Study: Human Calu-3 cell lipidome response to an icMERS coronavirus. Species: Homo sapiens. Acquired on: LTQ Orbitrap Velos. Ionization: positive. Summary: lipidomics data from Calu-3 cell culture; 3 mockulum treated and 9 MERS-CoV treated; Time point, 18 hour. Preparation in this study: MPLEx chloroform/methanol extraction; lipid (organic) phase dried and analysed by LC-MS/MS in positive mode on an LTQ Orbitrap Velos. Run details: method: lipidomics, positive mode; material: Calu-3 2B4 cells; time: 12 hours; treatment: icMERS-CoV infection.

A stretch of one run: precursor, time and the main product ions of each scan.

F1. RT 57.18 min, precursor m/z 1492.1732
|ProductMz|Relative|
|:---|:---|
|478.4361|1|
|718.6343|83|
|732.6406|13|
|744.6229|2|
|746.6610|1|
|748.6492|3|
|774.6740|100|
|788.6716|17|
|803.8157|1|
|901.8120|4|
|957.7391|9|
|1433.3175|4|

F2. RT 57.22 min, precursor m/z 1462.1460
|ProductMz|Relative|
|:---|:---|
|504.4398|1|
|718.6581|89|
|719.3063|3|
|732.6898|12|
|744.6993|100|
|745.5621|1|
|758.6921|14|
|803.7972|1|
|901.7324|7|
|927.7329|7|
|1403.1689|5|

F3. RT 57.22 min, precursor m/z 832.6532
|ProductMz|Relative|
|:---|:---|
|95.0853|2|
|98.9837|2|
|124.9996|5|
|146.9818|21|
|149.0438|1|
|184.0733|100|
|198.0892|2|
|221.0842|2|
|244.2262|1|
|246.0886|3|
|273.9969|1|
|281.0515|2|
|285.0094|1|
|286.7654|1|
|341.0138|1|
|341.3040|3|
|355.0660|2|
|396.3623|3|
|494.3398|1|
|627.5306|2|
|631.3184|1|
|649.5154|11|

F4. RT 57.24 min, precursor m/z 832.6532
|ProductMz|Relative|
|:---|:---|
|184.0254|10|
|246.1008|1|
|281.0265|2|
|355.1144|11|
|356.1565|2|
|429.1443|3|
|494.5949|3|
|503.1708|1|
|548.3354|2|
|577.2667|1|
|633.7908|14|
|647.8242|3|
|649.7150|15|
|677.6765|1|
|691.6910|4|
|745.7217|2|
|773.5817|100|
|774.6955|14|
|789.5453|7|
|797.7631|1|
|814.8475|4|
|815.6583|2|

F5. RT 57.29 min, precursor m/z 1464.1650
|ProductMz|Relative|
|:---|:---|
|480.4404|1|
|504.4179|2|
|505.4785|1|
|718.6843|47|
|719.6762|58|
|720.6686|100|
|732.6490|6|
|733.6748|9|
|734.6727|12|
|744.6417|90|
|745.6548|67|
|746.6636|28|
|747.3399|1|
|758.6732|16|
|759.6813|10|
|760.7686|3|
|805.8918|1|
|831.8126|1|
|901.7252|3|
|902.7782|4|
|903.8005|7|
|927.7128|9|
|928.7445|6|
|929.7888|2|
|1404.0966|3|
|1405.1936|10|

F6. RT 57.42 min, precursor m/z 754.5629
|ProductMz|Relative|
|:---|:---|
|266.2596|3|
|267.2411|3|
|364.2850|80|
|365.2936|100|
|366.2845|46|
|389.3479|21|
|390.3512|46|
|391.3488|34|
|392.3406|4|
|416.4186|1|
|613.6293|16|
|695.5730|6|
|711.6917|2|
|735.7020|7|
|736.6426|32|
|737.2834|2|

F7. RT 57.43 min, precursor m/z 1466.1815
|ProductMz|Relative|
|:---|:---|
|718.5974|3|
|719.7330|6|
|720.6531|77|
|721.6270|100|
|722.6357|39|
|734.6190|9|
|735.6555|11|
|736.7454|5|
|744.6351|42|
|745.6698|71|
|746.6510|48|
|747.6259|5|
|748.7126|3|
|758.6335|8|
|759.6292|13|
|760.6566|8|
|806.6798|1|
|903.6891|5|
|904.7588|7|
|905.6877|3|
|927.6990|5|
|928.6930|11|
|929.6272|8|
|1406.0885|2|
|1407.1191|8|

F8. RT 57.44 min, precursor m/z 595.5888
|ProductMz|Relative|
|:---|:---|
|311.3396|2|
|313.3139|1|
|325.3875|1|
|339.3531|3|
|341.3974|1|
|355.0453|22|
|537.5715|100|
|538.5428|2|
|577.0038|7|
|577.6135|25|
|578.4895|2|

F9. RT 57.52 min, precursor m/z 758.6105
|ProductMz|Relative|
|:---|:---|
|184.0484|100|
|198.1078|2|
|281.0631|2|
|294.3421|5|
|420.3935|1|
|429.1693|2|
|503.3141|4|
|603.6605|58|
|617.6617|21|
|699.6885|5|

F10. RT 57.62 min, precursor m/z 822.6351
|ProductMz|Relative|
|:---|:---|
|184.0138|100|
|185.0085|11|
|186.0085|3|
|508.4168|2|
|611.6679|1|
|639.6220|7|
|681.7390|1|
|763.6262|34|

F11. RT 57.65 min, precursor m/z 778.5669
|ProductMz|Relative|
|:---|:---|
|184.1223|2|
|185.0772|1|
|295.3652|3|
|385.3564|19|
|386.3496|33|
|387.3654|20|
|389.3922|28|
|390.3488|77|
|392.3525|78|
|393.3535|100|
|394.3416|50|
|637.7542|3|
|759.6232|13|
|760.6764|41|

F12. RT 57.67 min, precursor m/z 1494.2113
|ProductMz|Relative|
|:---|:---|
|720.7079|6|
|744.7257|1|
|745.8483|5|
|746.6763|75|
|747.6452|100|
|748.6394|35|
|749.7389|3|
|760.6823|12|
|761.6721|16|
|762.6821|6|
|774.6459|4|
|831.7238|1|
|832.7097|2|
|871.7120|1|
|929.7476|5|
|930.7096|8|
|931.6912|3|
|1434.2054|4|
|1435.2360|5|

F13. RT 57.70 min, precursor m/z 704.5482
|ProductMz|Relative|
|:---|:---|
|184.0511|2|
|267.2870|1|
|313.3251|1|
|314.3154|1|
|339.3552|15|
|340.3583|25|
|341.3454|17|
|364.3250|69|
|365.3162|100|
|366.3079|51|
|390.3451|5|
|391.3336|8|
|392.3379|6|
|563.6382|1|
|685.6580|7|
|686.6625|34|

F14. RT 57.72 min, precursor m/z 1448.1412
|ProductMz|Relative|
|:---|:---|
|364.2893|1|
|603.7350|5|
|604.7513|4|
|605.7372|2|
|686.6115|1|
|702.7139|2|
|703.7086|1|
|744.7306|12|
|745.7946|22|
|746.7339|100|
|966.9237|1|

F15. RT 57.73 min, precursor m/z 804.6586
|ProductMz|Relative|
|:---|:---|
|183.9567|3|
|385.2261|3|
|386.2613|6|
|387.2534|4|
|418.3345|13|
|419.3412|23|
|420.3109|14|
|536.3738|1|
|605.6039|100|
|619.6082|7|
|635.5953|7|
|663.5834|4|
|745.6122|4|
|746.7334|19|
|786.6148|6|

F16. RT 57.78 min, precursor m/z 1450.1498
|ProductMz|Relative|
|:---|:---|
|591.7863|1|
|603.5414|2|
|604.5773|2|
|606.6588|3|
|631.6785|2|
|679.7673|2|
|702.6607|3|
|703.6669|3|
|704.6391|4|
|705.3042|1|
|706.6946|8|
|718.7692|3|
|728.7661|2|
|730.7332|2|
|732.7612|2|
|744.7876|12|
|745.8174|10|
|746.7413|68|
|747.6967|100|
|748.6024|55|
|749.3672|5|
|750.0314|4|
|760.7602|8|
|885.7761|2|
|929.8394|7|
|930.7844|2|
|968.9028|2|
|1387.4630|2|

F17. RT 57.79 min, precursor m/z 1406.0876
|ProductMz|Relative|
|:---|:---|
|339.4095|17|
|340.3514|16|
|341.3298|2|
|364.3085|33|
|365.3888|38|
|390.3824|4|
|462.5057|1|
|463.4612|1|
|561.0137|2|
|561.7347|14|
|562.6986|16|
|563.6900|6|
|587.7814|1|
|684.8153|3|
|685.8149|2|
|702.6575|73|
|703.6807|100|
|704.6593|45|
|781.8600|1|
|871.8462|2|
|925.0444|13|
|926.0348|28|
|926.9681|36|
|952.8168|2|
|969.1138|1|
|1154.4734|3|
|1188.0070|2|
|1265.3270|4|

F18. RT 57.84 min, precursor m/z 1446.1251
|ProductMz|Relative|
|:---|:---|
|364.2970|7|
|561.6125|2|
|603.6311|62|
|629.7123|1|
|684.5687|1|
|701.6976|1|
|702.6652|16|
|742.6980|3|
|743.7606|12|
|744.6406|100|
|768.9059|1|
|770.6700|2|
|966.8616|7|
|1305.1565|1|

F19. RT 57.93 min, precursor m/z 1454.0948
|ProductMz|Relative|
|:---|:---|
|339.3372|4|
|361.2856|3|
|364.1779|21|
|389.2382|9|
|390.3122|3|
|392.2302|13|
|561.5681|6|
|611.5736|11|
|684.5383|1|
|701.7733|2|
|702.5571|31|
|706.5416|3|
|707.6385|3|
|720.6180|4|
|721.6127|3|
|724.6998|2|
|725.5478|2|
|726.6122|2|
|734.6335|6|
|746.5674|3|
|747.7235|4|
|750.7103|6|
|751.7529|13|
|752.5747|100|
|924.8553|7|
|952.2419|2|
|952.8917|6|
|974.8531|12|

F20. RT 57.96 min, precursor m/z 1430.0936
|ProductMz|Relative|
|:---|:---|
|339.2907|19|
|364.2958|18|
|390.2960|33|
|390.9148|1|
|462.3582|4|
|561.5958|9|
|587.6432|12|
|684.6776|4|
|702.5951|58|
|703.3800|1|
|710.6567|5|
|725.5890|1|
|726.7233|2|
|728.5967|100|
|950.8396|41|
|1289.2714|1|

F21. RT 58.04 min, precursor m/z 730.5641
|ProductMz|Relative|
|:---|:---|
|93.0951|1|
|95.0850|2|
|98.1032|1|
|121.1008|1|
|135.1157|1|
|184.0737|33|
|247.2417|2|
|247.9382|1|
|265.2530|3|
|266.2584|2|
|292.2990|4|
|293.3023|3|
|294.3049|2|
|339.2896|63|
|340.2929|100|
|341.2962|59|
|390.2761|10|
|391.2812|14|
|392.2831|9|
|419.4209|1|
|491.8850|1|
|517.7023|1|
|550.2898|1|
|657.2424|1|
|690.8180|1|
|698.5696|1|
|712.5493|3|

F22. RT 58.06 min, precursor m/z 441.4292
|ProductMz|Relative|
|:---|:---|
|369.4027|17|
|423.4330|100|

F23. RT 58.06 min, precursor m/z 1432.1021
|ProductMz|Relative|
|:---|:---|
|339.2989|28|
|340.3293|9|
|364.2512|21|
|365.2707|8|
|390.2785|53|
|391.3526|34|
|392.3281|10|
|462.4600|6|
|561.7314|7|
|562.6107|8|
|563.6596|29|
|587.7462|12|
|588.7010|13|
|589.6806|7|
|702.7068|42|
|703.6365|57|
|704.6175|51|
|711.7798|6|
|712.8459|6|
|728.0306|10|
|728.6624|70|
|729.6666|100|
|730.7056|56|
|950.9980|16|
|951.9513|33|
|952.9133|41|
|981.0773|3|
|1291.1342|5|

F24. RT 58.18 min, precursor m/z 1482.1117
|ProductMz|Relative|
|:---|:---|
|578.7349|5|
|707.7241|10|
|719.7494|13|
|720.7709|100|
|721.7358|12|
|722.6237|12|
|729.7326|8|
|730.6949|28|
|734.9677|34|
|735.7493|51|
|736.7992|27|
|745.4169|8|
|746.7382|84|
|747.8577|27|
|748.7456|64|
|750.7444|31|
|753.7537|23|
|760.7836|19|
|761.8022|35|
|762.7760|64|
|774.9282|6|
|885.7332|9|
|919.0044|11|
|930.9149|7|
|932.7676|15|
|945.7953|9|
|980.0306|16|
|1423.0663|16|

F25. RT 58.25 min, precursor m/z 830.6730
|ProductMz|Relative|
|:---|:---|
|184.0316|47|
|226.2251|9|
|341.4037|4|
|444.6816|8|
|446.4117|7|
|470.2830|18|
|562.9494|6|
|605.7045|42|
|620.1487|6|
|630.6478|13|
|631.7466|100|
|643.7378|6|
|645.6904|74|
|647.9146|15|
|668.7559|5|
|689.7818|68|
|690.9017|10|
|736.7795|5|
|768.6254|5|
|770.8150|6|
|771.6539|90|
|772.7521|38|
|773.6616|9|
|786.8457|5|
|787.6591|42|
|789.5814|6|
|812.8724|36|
|813.8332|5|

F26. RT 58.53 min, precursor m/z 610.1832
|ProductMz|Relative|
|:---|:---|
|147.0658|4|
|149.0451|14|
|167.0557|2|
|221.0846|31|
|225.0433|2|
|239.0953|9|
|266.9993|10|
|281.0515|19|
|285.0100|20|
|299.0622|14|
|326.9665|3|
|339.0388|1|
|344.9771|4|
|355.0705|100|
|400.9852|15|
|415.0374|10|
|418.9962|4|
|489.0570|2|

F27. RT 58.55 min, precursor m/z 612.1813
|ProductMz|Relative|
|:---|:---|
|147.0658|10|
|149.0449|35|
|151.0419|8|
|221.0845|52|
|222.0850|17|
|223.0809|20|
|239.0953|15|
|241.0919|6|
|266.9991|18|
|267.9990|8|
|268.9965|16|
|281.0513|29|
|282.0516|12|
|283.0486|19|
|285.0099|40|
|286.0103|16|
|287.0070|26|
|299.0620|18|
|300.0623|9|
|301.0591|13|
|355.0705|69|
|356.0710|49|
|357.0679|100|
|400.9849|10|
|401.9858|11|
|402.9832|28|
|417.0362|11|
|420.9930|8|

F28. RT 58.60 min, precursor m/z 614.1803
|ProductMz|Relative|
|:---|:---|
|147.0655|6|
|149.0450|19|
|151.0414|12|
|221.0844|27|
|222.0849|13|
|223.0810|28|
|239.0946|8|
|241.0911|7|
|268.9966|12|
|281.0515|10|
|282.0508|7|
|283.0488|17|
|285.0100|9|
|286.0100|9|
|287.0071|21|
|288.0067|7|
|301.0589|15|
|355.0697|23|
|356.0708|24|
|357.0677|100|
|358.0677|47|
|359.0656|61|
|402.9813|11|
|403.9830|9|
|404.9803|15|
|417.0333|11|
|418.0349|6|
|419.0327|11|

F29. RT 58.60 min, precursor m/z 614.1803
|ProductMz|Relative|
|:---|:---|
|221.1433|3|
|222.0036|2|
|223.0858|5|
|268.0728|1|
|269.1045|3|
|270.1070|1|
|281.0703|2|
|282.1699|2|
|283.1010|6|
|284.0893|2|
|285.0672|3|
|287.0784|1|
|355.1010|18|
|356.1290|25|
|357.0986|100|
|358.1073|47|
|359.0956|66|
|371.1494|1|
|372.1460|1|
|373.1459|6|
|374.1201|3|
|375.1366|4|
|419.1080|1|
|493.2321|1|
|581.1234|12|
|595.4192|1|
|596.4094|1|
|597.2318|7|

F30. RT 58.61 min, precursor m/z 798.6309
|ProductMz|Relative|
|:---|:---|
|184.0102|100|
|184.9778|14|
|186.0020|2|
|655.6467|1|
|656.6806|8|
|657.6722|17|
|738.6240|2|
|755.6362|1|

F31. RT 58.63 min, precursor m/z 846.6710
|ProductMz|Relative|
|:---|:---|
|184.0256|25|
|283.3030|2|
|552.4451|3|
|659.8422|3|
|660.7477|2|
|661.7658|39|
|663.8869|2|
|687.6064|2|
|705.4803|11|
|723.6826|2|
|775.6089|1|
|786.6560|14|
|787.6445|66|
|788.6857|100|
|810.8006|2|
|828.8993|2|

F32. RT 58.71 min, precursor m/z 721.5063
|ProductMz|Relative|
|:---|:---|
|183.9554|100|
|184.9444|22|
|185.9110|6|
|359.1983|2|
|364.4034|1|
|482.4745|1|
|579.5936|3|
|580.5729|16|
|581.6469|16|
|598.7303|1|
|663.4760|11|
|703.6653|1|

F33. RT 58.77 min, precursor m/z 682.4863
|ProductMz|Relative|
|:---|:---|
|201.2332|2|
|203.0515|5|
|207.9633|5|
|265.1642|4|
|280.2346|3|
|293.2631|5|
|300.3437|6|
|311.3603|11|
|371.3813|8|
|372.4014|6|
|426.2834|4|
|457.4939|4|
|488.6761|8|
|502.6031|4|
|515.5695|4|
|537.6523|7|
|552.7566|3|
|558.6478|4|
|562.7391|20|
|583.5239|2|
|584.5820|18|
|589.7355|4|
|624.4991|4|
|662.4957|2|
|664.6922|35|
|665.5823|100|
|666.3210|3|
|667.7526|6|

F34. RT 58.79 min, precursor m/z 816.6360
|ProductMz|Relative|
|:---|:---|
|184.0189|100|
|185.0140|26|
|186.0220|11|
|675.6592|1|
|693.6559|1|
|757.7043|6|
|773.6634|2|

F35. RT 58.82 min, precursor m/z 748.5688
|ProductMz|Relative|
|:---|:---|
|184.0373|14|
|185.0328|3|
|605.6580|8|
|606.6830|12|
|607.6584|100|

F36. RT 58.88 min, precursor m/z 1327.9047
|ProductMz|Relative|
|:---|:---|
|327.1815|2|
|384.2148|1|
|439.1690|6|
|440.2425|5|
|495.3108|28|
|496.3275|22|
|497.3810|7|
|551.3641|13|
|552.4021|21|
|553.4518|6|
|607.4391|20|
|608.4623|33|
|609.5085|15|
|663.5291|59|
|664.5320|100|
|665.5126|47|
|788.7360|3|

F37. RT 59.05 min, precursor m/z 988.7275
|ProductMz|Relative|
|:---|:---|
|378.4102|14|
|412.2501|13|
|472.5526|22|
|588.5043|16|
|628.9645|14|
|646.7072|67|
|651.7953|10|
|657.8398|10|
|663.8201|12|
|664.6736|18|
|692.4269|11|
|703.9518|22|
|732.6642|14|
|747.5211|17|
|768.7030|17|
|788.7643|14|
|808.6760|45|
|810.5326|11|
|817.6884|15|
|825.5861|22|
|826.7556|34|
|830.6644|17|
|876.5756|15|
|911.8201|11|
|953.0165|28|
|956.3939|22|
|970.9013|100|
|971.7189|12|

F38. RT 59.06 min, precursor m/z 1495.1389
|ProductMz|Relative|
|:---|:---|
|605.7724|32|
|606.7083|100|
|607.6678|65|
|608.6610|21|
|720.7393|3|
|724.1151|3|
|734.6816|7|
|735.6669|5|
|746.8553|26|
|747.6631|62|
|748.6567|46|
|749.7245|6|
|759.7039|6|
|761.6766|18|
|763.4554|3|
|774.8870|3|
|789.7311|15|
|813.1121|3|
|872.6980|3|
|889.7891|2|
|918.4305|4|
|929.7075|4|
|931.9622|4|
|983.9183|5|
|1349.0571|14|
|1354.0911|3|
|1434.3925|6|
|1436.2444|3|

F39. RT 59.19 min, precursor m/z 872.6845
|ProductMz|Relative|
|:---|:---|
|184.1042|9|
|222.0304|5|
|309.2816|51|
|310.0698|6|
|464.4618|20|
|488.3575|4|
|490.7798|6|
|561.4894|5|
|563.6464|4|
|588.3517|9|
|590.0363|4|
|661.8430|13|
|666.7342|7|
|687.6883|52|
|689.6265|9|
|731.7661|39|
|771.6171|9|
|790.7059|36|
|791.8182|6|
|812.5120|20|
|813.8368|42|
|814.8041|100|
|826.8428|5|
|832.4695|4|
|837.8840|5|
|854.5524|19|
|855.6185|6|
|863.2009|4|

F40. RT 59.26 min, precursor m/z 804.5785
|ProductMz|Relative|
|:---|:---|
|184.0080|2|
|359.3107|1|
|361.3650|1|
|387.3253|9|
|392.3355|11|
|413.3309|4|
|418.3697|32|
|444.3827|7|
|446.3971|9|
|605.6298|100|
|619.6609|10|
|662.6768|1|
|663.6729|4|
|744.8377|1|
|745.7403|3|
|746.6481|7|
|755.3194|3|
|760.6438|5|
|761.6721|2|
|786.6572|8|

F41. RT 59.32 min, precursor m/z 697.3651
|ProductMz|Relative|
|:---|:---|
|151.1493|1|
|209.2102|1|
|305.3246|19|
|323.3343|100|
|340.0361|27|
|678.1560|3|
|678.7865|3|
|680.2643|86|

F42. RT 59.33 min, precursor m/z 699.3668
|ProductMz|Relative|
|:---|:---|
|151.1074|2|
|179.1674|2|
|194.8715|2|
|209.2519|4|
|210.2404|3|
|223.2213|1|
|235.1993|2|
|267.2972|2|
|294.3527|1|
|305.2548|10|
|323.3233|75|
|324.4034|31|
|325.3992|50|
|340.1031|16|
|341.0689|12|
|342.0937|26|
|417.4943|1|
|434.4107|2|
|552.6467|2|
|601.6412|2|
|639.5233|2|
|641.7850|1|
|655.6412|1|
|679.4900|2|
|680.4681|6|
|681.7186|33|
|682.3651|100|
|683.1765|3|

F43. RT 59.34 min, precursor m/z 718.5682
|ProductMz|Relative|
|:---|:---|
|183.9839|71|
|281.3537|1|
|325.2939|4|
|326.2785|6|
|327.2862|3|
|339.2904|16|
|340.2963|24|
|341.2996|12|
|353.4289|2|
|354.2826|3|
|355.2775|1|
|364.2744|9|
|365.2744|11|
|366.2631|5|
|378.3060|76|
|379.2920|100|
|380.2691|46|
|392.3095|20|
|393.3106|29|
|394.3054|15|
|478.3795|5|
|480.5104|1|
|577.5793|40|
|699.6476|15|
|700.6255|28|

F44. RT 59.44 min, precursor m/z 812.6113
|ProductMz|Relative|
|:---|:---|
|95.0852|2|
|97.1011|2|
|109.1012|2|
|111.1170|1|
|120.9659|1|
|124.9999|3|
|146.9818|100|
|147.9853|6|
|148.9859|5|
|184.0734|93|
|185.0769|6|
|207.9981|9|
|265.2547|2|
|266.2573|1|
|267.2722|1|
|467.2511|2|
|468.2567|2|
|469.2693|1|
|505.3506|1|
|605.5507|10|
|606.5541|29|
|607.5566|22|
|627.5315|8|
|628.5350|36|
|629.5386|26|
|752.5261|8|
|753.5322|5|
|812.6097|2|

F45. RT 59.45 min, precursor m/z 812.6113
|ProductMz|Relative|
|:---|:---|
|184.0176|7|
|627.6999|3|
|628.6664|14|
|629.6612|5|
|751.9218|15|
|752.6827|100|
|753.5737|30|

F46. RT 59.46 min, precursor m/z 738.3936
|ProductMz|Relative|
|:---|:---|
|95.0853|2|
|109.1013|2|
|120.9663|18|
|121.1013|2|
|135.1174|2|
|145.9980|6|
|146.9821|2|
|164.0086|48|
|184.0738|14|
|185.0773|5|
|186.0779|3|
|265.2530|2|
|266.2847|6|
|267.2880|4|
|293.2846|9|
|294.3159|40|
|295.3193|40|
|296.3228|4|
|307.3005|4|
|400.2600|4|
|414.2748|2|
|427.2234|4|
|431.2551|2|
|441.2387|9|
|575.5413|23|
|597.5237|16|
|615.5344|2|
|695.5001|100|

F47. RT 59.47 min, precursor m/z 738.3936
|ProductMz|Relative|
|:---|:---|
|163.9232|2|
|183.9709|2|
|294.3082|7|
|295.3358|6|
|296.2878|1|
|361.3778|2|
|378.2702|6|
|400.3076|7|
|414.3741|3|
|441.3423|1|
|459.3023|2|
|575.6202|3|
|597.5936|4|
|613.6913|1|
|615.6658|3|
|679.6272|2|
|695.5638|100|
|720.6981|1|

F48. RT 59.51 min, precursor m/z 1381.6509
|ProductMz|Relative|
|:---|:---|
|330.3315|20|
|592.6116|7|
|594.6815|12|
|620.7018|16|
|628.8120|7|
|715.4832|12|
|731.2958|6|
|760.6528|14|
|776.5986|18|
|788.8292|13|
|796.0038|16|
|797.9700|9|
|813.9482|36|
|814.8640|100|
|815.6871|66|
|983.8992|17|
|1020.6956|17|
|1110.8376|9|
|1220.3231|19|
|1321.2772|28|
|1323.0696|28|
|1335.2146|5|
|1346.3927|19|
|1355.0255|4|
|1364.4097|40|

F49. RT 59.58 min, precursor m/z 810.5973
|ProductMz|Relative|
|:---|:---|
|95.0854|2|
|97.1010|1|
|109.1015|1|
|124.9996|1|
|146.9820|100|
|184.0736|50|
|265.2526|2|
|267.2680|1|
|467.2542|6|
|469.2694|2|
|504.3456|1|
|506.3596|1|
|526.3268|1|
|605.5515|53|
|626.5746|1|
|627.5327|88|
|751.5249|29|
|810.5998|11|

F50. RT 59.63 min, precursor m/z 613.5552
|ProductMz|Relative|
|:---|:---|
|223.1281|2|
|269.2194|3|
|271.2872|2|
|279.2683|9|
|281.9357|2|
|283.1168|4|
|287.2763|7|
|289.3305|4|
|305.2609|7|
|307.2803|64|
|311.2488|5|
|355.0971|9|
|356.1292|19|
|357.0504|35|
|358.0596|28|
|359.0362|7|
|373.1531|3|
|501.4602|9|
|539.5923|5|
|555.4305|3|
|557.4147|100|
|558.3865|4|
|567.5187|2|
|577.7189|4|
|580.2181|4|
|581.2172|2|
|595.5775|40|
|596.5564|9|

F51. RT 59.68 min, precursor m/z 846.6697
|ProductMz|Relative|
|:---|:---|
|116.9441|1|
|120.9658|2|
|124.9991|2|
|146.9825|3|
|164.0084|4|
|184.0735|100|
|254.8531|1|
|415.4486|1|
|453.1288|1|
|519.2709|2|
|523.6838|2|
|620.4850|1|
|661.6150|12|
|663.5805|2|
|683.5895|2|
|705.5713|15|
|748.2583|1|
|781.2486|2|
|787.5651|4|
